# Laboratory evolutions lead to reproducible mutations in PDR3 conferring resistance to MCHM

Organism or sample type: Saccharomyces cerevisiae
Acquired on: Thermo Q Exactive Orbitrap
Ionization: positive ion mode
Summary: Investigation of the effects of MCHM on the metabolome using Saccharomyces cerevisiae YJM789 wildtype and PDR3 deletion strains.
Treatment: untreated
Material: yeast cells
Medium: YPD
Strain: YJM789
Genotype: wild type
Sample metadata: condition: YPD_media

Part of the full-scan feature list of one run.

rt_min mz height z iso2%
1.95 476.198 1.4e5 - -
1.95 128.107 1.2e5 - -
1.96 251.114 2.0e6 - -
1.96 372.188 1.8e6 - -
1.96 278.658 1.3e6 - -
1.96 320.146 1.3e6 - -
1.96 260.124 1.3e6 - -
1.96 187.108 1.2e6 - -
1.96 381.175 1.2e6 - -
1.96 284.086 7.0e5 - -
1.96 728.394 4.4e5 - -
1.96 337.679 3.7e5 - -
1.96 70.029 3.4e5 - -
1.96 599.390 3.1e5 - -
1.96 228.007 2.7e5 - -
1.96 275.258 1.4e5 - -
1.98 215.127 2.2e6 - -
1.98 134.058 2.1e6 - -
1.98 464.216 1.7e6 - -
1.98 365.106 1.4e6 - -
1.98 155.082 1.1e6 - -
1.98 391.183 9.6e5 - -
1.98 334.161 8.8e5 1 -
1.98 476.235 7.7e5 - -
1.98 499.117 7.7e5 - -
1.98 219.538 6.2e5 - -
1.98 367.159 6.1e5 - -
1.98 460.241 4.8e5 - -
1.98 300.199 3.9e5 - -
1.98 377.203 3.2e5 - -
1.98 389.203 2.6e5 - -
1.98 127.087 2.6e5 - -
1.98 301.187 2.5e5 - -
1.98 351.176 2.3e5 - -
1.98 58.066 2.2e5 - -
1.98 404.214 1.9e5 - -
1.98 60.056 1.3e5 - -
1.99 304.162 1.8e6 - -
1.99 527.283 1.4e6 - -
1.99 240.052 1.2e6 - -
1.99 528.279 9.8e5 - -
1.99 150.076 7.0e5 - -
1.99 242.150 5.4e5 - -
1.99 331.209 4.8e5 - -
1.99 405.198 4.5e5 - -
1.99 452.212 4.4e5 - -
1.99 551.244 4.0e5 - -
1.99 447.209 2.8e5 - -
1.99 383.204 2.1e5 - -
1.99 356.076 1.9e5 - -
1.99 495.256 1.9e5 - -
1.99 371.241 1.7e5 - -
1.99 85.068 1.5e5 - -
2.00 499.251 2.3e6 - -
2.00 531.278 1.5e6 - -
2.00 296.066 1.5e6 - -
2.00 238.045 1.0e6 - -
2.00 432.209 9.7e5 - -
2.00 683.373 8.8e5 - -
2.00 574.130 7.4e5 - -
2.00 270.106 6.2e5 - -
2.00 199.083 5.6e5 - -
2.00 184.074 5.2e5 - -
2.00 537.195 5.1e5 - -
2.00 198.053 5.0e5 - -
2.00 444.245 4.9e5 - -
2.00 64.527 2.8e5 - -
2.00 549.265 2.8e5 - -
2.00 457.241 2.6e5 - -
2.00 705.354 2.5e5 - -
2.02 742.410 1.7e6 1 -
2.02 347.193 1.5e6 1 -
2.02 465.207 1.3e6 - -
2.02 170.045 1.0e6 - -
2.02 259.108 7.2e5 - -
2.02 501.268 6.8e5 - -
2.02 227.064 6.7e5 - -
2.02 125.000 6.6e5 - -
2.02 177.032 5.8e5 - -
2.02 196.085 5.6e5 - -
2.02 206.080 4.3e5 - -
2.02 58.066 4.0e5 - -
2.02 362.156 3.8e5 - -
2.02 82.053 3.5e5 - -
2.02 197.545 2.6e5 - -
2.02 141.066 2.5e5 - -
2.02 444.209 2.3e5 - -
2.02 60.082 2.2e5 - -
2.02 97.040 1.9e5 - -
2.02 98.072 1.2e5 - -
2.03 267.109 2.0e6 1 -
2.03 450.199 1.7e6 - -
2.03 276.156 1.6e6 - -
2.03 198.085 1.6e6 - -
2.03 445.241 1.3e6 - -
2.03 400.219 1.2e6 1 -
2.03 514.262 1.1e6 1 -
2.03 644.326 1.1e6 - -
2.03 735.331 1.0e6 1 -
2.03 104.107 7.1e5 - -
2.03 536.245 6.5e5 - -
2.03 54.035 4.6e5 - -
2.03 113.071 4.6e5 - -
2.03 515.246 3.5e5 - -
2.03 61.042 3.2e5 - -
2.04 275.135 1.2e6 - -
2.04 491.209 7.5e5 - -
2.04 169.097 7.4e5 - -
2.04 418.193 3.2e5 - -
2.04 282.118 2.7e5 - -
2.04 391.284 2.2e5 - -
2.04 381.187 1.3e5 - -
2.06 585.288 2.2e6 1 -
2.06 298.101 9.9e5 - -
2.06 377.149 9.7e5 - -
2.06 673.352 9.4e5 - -
2.06 328.174 9.4e5 - -
2.06 677.323 8.1e5 - -
2.06 510.218 6.2e5 - -
2.06 402.199 6.0e5 - -
2.06 579.241 5.8e5 - -
2.06 231.098 3.4e5 - -
2.06 329.183 3.2e5 - -
2.06 469.241 2.5e5 - -
2.06 419.177 2.2e5 - -
2.06 292.151 2.0e5 - -
2.06 100.076 1.8e5 - -
2.06 63.045 1.2e5 - -
2.07 519.206 1.1e6 - -
2.07 223.075 9.4e5 - -
2.07 495.218 8.7e5 - -
2.07 189.087 7.7e5 - -
2.07 431.213 6.9e5 - -
2.07 246.109 3.7e5 - -
2.07 545.257 3.3e5 - -
2.07 287.135 2.9e5 - -
2.07 416.215 2.7e5 - -
2.07 122.082 2.6e5 - -
2.08 519.241 2.4e6 1 -
2.08 84.058 1.4e6 - -
2.08 556.273 1.2e6 - -
2.08 306.130 1.2e6 1 -
2.08 361.172 1.0e6 - -
2.08 173.056 9.0e5 - -
2.08 347.156 6.1e5 - -
2.08 245.077 3.4e5 - -
2.08 343.173 3.2e5 - -
2.08 127.051 2.2e5 - -
2.08 83.039 1.3e5 - -
2.08 397.220 9.6e4 - -
2.10 318.130 2.2e6 1 -
2.10 584.305 2.1e6 1 -
2.10 431.225 2.0e6 - -
2.10 310.114 1.6e6 1 -
2.10 234.098 1.2e6 - -
2.10 365.113 6.3e5 - -
2.10 606.287 5.7e5 - -
2.10 592.783 5.2e5 - -
2.10 558.289 3.9e5 - -
2.10 726.379 3.0e5 - -
2.10 348.141 2.7e5 - -
2.10 292.103 1.6e5 - -
2.10 83.083 1.5e5 - -
2.10 275.974 1.4e5 - -
2.10 337.161 1.3e5 - -
2.11 359.156 2.1e6 - -
2.11 376.183 2.1e6 - -
2.11 388.183 2.0e6 1 -
2.11 306.094 1.0e6 - -
2.11 501.231 1.0e6 - -
2.11 441.738 6.4e5 - -
2.11 642.310 5.3e5 1 -
2.11 331.161 4.9e5 - -
2.11 450.256 4.6e5 - -
2.11 364.342 2.8e5 - -
2.11 260.053 2.6e5 - -
2.11 720.367 1.8e5 - -
2.11 83.052 1.4e5 - -
2.11 243.102 1.2e5 - -
2.12 506.192 1.2e6 - -
2.12 249.072 8.7e5 - -
2.12 496.265 5.4e5 2 -
2.12 550.119 4.2e5 - -
2.12 113.518 3.5e5 - -
2.12 387.188 2.8e5 - -
2.12 335.074 2.3e5 - -
2.14 315.167 1.6e6 - -
2.14 487.252 1.5e6 1 -
2.14 299.172 9.3e5 - -
2.14 487.215 8.6e5 1 -
2.14 294.112 6.5e5 - -
2.14 333.141 5.1e5 - -
2.14 404.178 5.0e5 - -
2.14 417.198 3.9e5 - -
2.14 377.167 3.8e5 - -
2.14 217.082 3.5e5 - -
2.14 334.125 2.8e5 - -
2.14 359.193 2.2e5 - -
2.15 602.279 2.0e6 - -
2.15 603.282 1.8e6 1 -
2.15 705.321 1.5e6 1 -
2.15 400.194 1.3e6 1 -
2.15 145.061 1.3e6 - -
2.15 285.167 9.7e5 - -
2.15 734.346 7.6e5 - -
2.15 221.170 7.2e5 2 -
2.15 625.263 7.0e5 1 -
2.15 358.172 5.7e5 - -
2.15 278.135 4.4e5 - -
2.15 375.151 4.3e5 - -
2.15 697.352 3.9e5 - -
2.15 615.311 3.2e5 - -
2.15 356.685 3.0e5 - -
2.15 441.333 2.5e5 - -
2.15 360.188 2.1e5 - -
2.15 373.172 2.1e5 - -
2.15 345.141 1.8e5 - -
2.15 114.517 1.6e5 - -
2.15 561.252 1.5e5 - -
2.15 281.080 1.1e5 - -
2.16 164.092 2.0e6 - -
2.16 579.245 1.9e6 1 -
2.16 83.059 8.5e5 - -
2.16 385.170 7.6e5 - -
2.16 315.077 7.1e5 - -
2.16 302.144 5.5e5 - -
2.16 641.326 4.0e5 - -
2.16 129.055 3.9e5 - -
2.16 476.199 2.4e5 - -
2.16 559.236 1.9e5 - -
2.16 629.147 1.6e5 - -
2.18 613.295 2.3e6 1 -
2.18 266.124 1.9e6 - -
2.18 600.781 1.4e6 2 -
2.18 187.072 1.0e6 - -
2.18 511.252 9.0e5 1 -
2.18 422.250 7.5e5 - -
2.18 268.103 6.8e5 - -
2.18 211.629 6.7e5 - -
2.18 319.125 6.7e5 - -
2.18 524.776 6.3e5 2 -
2.18 226.080 5.3e5 - -
2.18 344.157 5.0e5 - -
2.18 635.277 4.0e5 - -
2.18 403.084 3.3e5 - -
2.18 239.149 1.8e5 - -
2.18 250.093 1.7e5 - -
2.18 541.261 1.7e5 - -
2.18 612.074 1.6e5 - -
2.18 262.173 1.2e5 - -
2.18 460.204 1.1e5 - -
2.18 141.091 1.0e5 - -
2.18 230.248 9.8e4 - -
2.18 432.239 9.7e4 - -
2.19 414.199 1.7e6 1 -
2.19 238.092 1.5e6 - -
2.19 220.082 1.5e6 - -
2.19 626.315 7.7e5 - -
2.19 313.661 5.1e5 - -
2.19 744.354 4.7e5 - -
2.19 297.117 4.6e5 - -
2.19 353.157 4.5e5 - -
2.19 377.131 4.1e5 - -
2.19 436.240 3.8e5 - -
2.19 395.168 3.4e5 - -
2.19 295.114 3.0e5 - -
2.19 583.285 2.3e5 - -
2.19 319.284 2.1e5 - -
2.19 281.161 1.9e5 - -
2.19 462.219 1.7e5 - -
2.19 256.091 1.1e5 - -
2.19 388.208 1.0e5 - -
2.20 372.188 1.8e6 1 -
2.20 257.161 1.3e6 - -
2.20 391.146 9.9e5 - -
2.20 588.263 6.1e5 1 -
2.20 507.219 4.4e5 - -
2.20 226.119 3.1e5 - -
2.20 432.209 2.8e5 - -
2.20 233.107 2.6e5 - -
2.20 249.091 2.1e5 - -
2.20 384.188 1.7e5 - -
2.20 337.315 1.2e5 - -
2.22 526.263 2.3e6 1 -
2.22 629.290 1.7e6 1 -
2.22 429.210 1.1e6 - -
2.22 315.148 1.1e6 - -
2.22 319.162 9.5e5 - -
2.22 264.119 5.4e5 - -
2.22 613.152 5.1e5 - -
2.22 152.057 4.3e5 - -
2.22 427.722 4.3e5 - -
2.22 729.342 4.2e5 1 -
2.22 504.745 2.8e5 - -
2.22 487.233 2.8e5 - -
2.22 274.140 2.6e5 - -
2.22 471.220 2.2e5 - -
2.22 115.051 9.8e4 - -
2.23 173.056 2.0e6 - -
2.23 299.082 1.8e6 2 -
2.23 504.262 1.6e6 2 -
2.23 519.205 1.4e6 1 -
2.23 378.182 1.2e6 2 -
2.23 535.237 1.1e6 - -
2.23 473.236 9.9e5 - -
2.23 713.347 7.3e5 - -
2.23 456.209 6.5e5 - -
2.23 374.167 4.1e5 - -
2.23 639.311 3.5e5 - -
2.23 597.157 2.6e5 - -
2.23 736.363 2.2e5 - -
2.23 435.173 2.1e5 - -
2.23 274.104 2.0e5 - -
2.24 189.087 1.8e6 - -
2.24 332.157 1.2e6 - -
2.24 336.140 6.8e5 - -
2.24 339.128 6.1e5 - -
2.24 594.289 5.9e5 1 -
2.24 618.273 5.1e5 - -
2.24 485.359 4.6e5 1 -
2.24 272.124 4.0e5 - -
2.24 408.235 3.9e5 - -
2.24 61.042 3.6e5 - -
2.24 335.064 3.2e5 - -
2.24 210.124 2.9e5 - -
2.24 612.300 2.6e5 - -
2.24 296.098 2.5e5 - -
2.24 349.161 1.6e5 - -
2.24 83.053 1.4e5 - -
2.26 542.258 1.9e6 1 -
2.26 578.261 1.7e6 1 -
2.26 258.156 1.5e6 1 -
2.26 367.136 1.5e6 1 -
2.26 492.194 9.9e5 - -
2.26 305.146 7.1e5 - -
2.26 608.779 6.2e5 2 -
2.26 697.315 4.6e5 - -
2.26 260.124 3.3e5 - -
2.26 245.161 2.6e5 - -
2.26 454.278 2.6e5 - -
2.26 490.215 2.5e5 - -
2.26 279.630 1.9e5 - -
2.26 309.130 1.8e5 - -
2.26 227.643 1.3e5 - -
2.26 548.403 9.2e4 - -
2.26 362.167 7.6e4 - -
2.27 402.199 2.0e6 - -
2.27 388.183 1.9e6 1 -
2.27 261.120 1.6e6 1 -
2.27 532.773 1.3e6 2 -
2.27 278.099 1.0e6 - -
2.27 345.221 5.1e5 - -
2.27 331.162 5.0e5 - -
2.27 503.210 4.6e5 - -
2.27 600.262 4.5e5 - -
2.27 458.188 4.4e5 - -
2.27 349.136 4.0e5 - -
2.27 459.220 3.6e5 - -
2.27 415.194 3.3e5 - -
2.27 559.287 2.7e5 2 -
2.27 129.582 2.3e5 - -
2.27 212.150 9.0e4 - -
2.28 521.221 1.0e6 - -
2.28 277.140 6.5e5 - -
2.28 588.805 5.9e5 3 -
2.28 486.727 4.8e5 - -
2.28 671.300 3.1e5 - -
2.28 254.143 2.0e5 - -
2.28 329.219 1.7e5 - -
2.28 322.125 1.3e5 - -
2.28 224.113 1.0e5 - -
2.30 220.093 2.2e6 - -
2.30 669.321 1.1e6 1 -
2.30 303.130 9.6e5 - -
2.30 445.204 8.7e5 - -
2.30 599.279 8.4e5 - -
2.30 515.221 6.9e5 - -
2.30 454.728 6.8e5 - -
2.30 259.129 5.5e5 - -
2.30 329.193 5.2e5 - -
2.30 530.258 3.9e5 - -
2.30 691.303 3.4e5 - -
2.30 523.215 3.2e5 - -
2.30 434.152 3.1e5 - -
2.30 596.229 2.6e5 - -
2.30 418.193 2.6e5 - -
2.30 586.280 2.6e5 - -
2.30 83.072 2.3e5 - -
2.30 684.332 1.5e5 - -
2.30 97.065 8.1e4 - -
2.31 295.074 2.0e6 2 -
2.31 575.286 9.4e5 - -
2.31 305.109 8.0e5 - -
2.31 502.245 7.0e5 1 -
2.31 731.852 6.8e5 2 -
2.31 251.626 4.0e5 - -
2.31 291.130 3.9e5 - -
2.31 335.156 3.4e5 - -
2.31 743.344 3.4e5 - -
2.31 740.868 3.1e5 - -
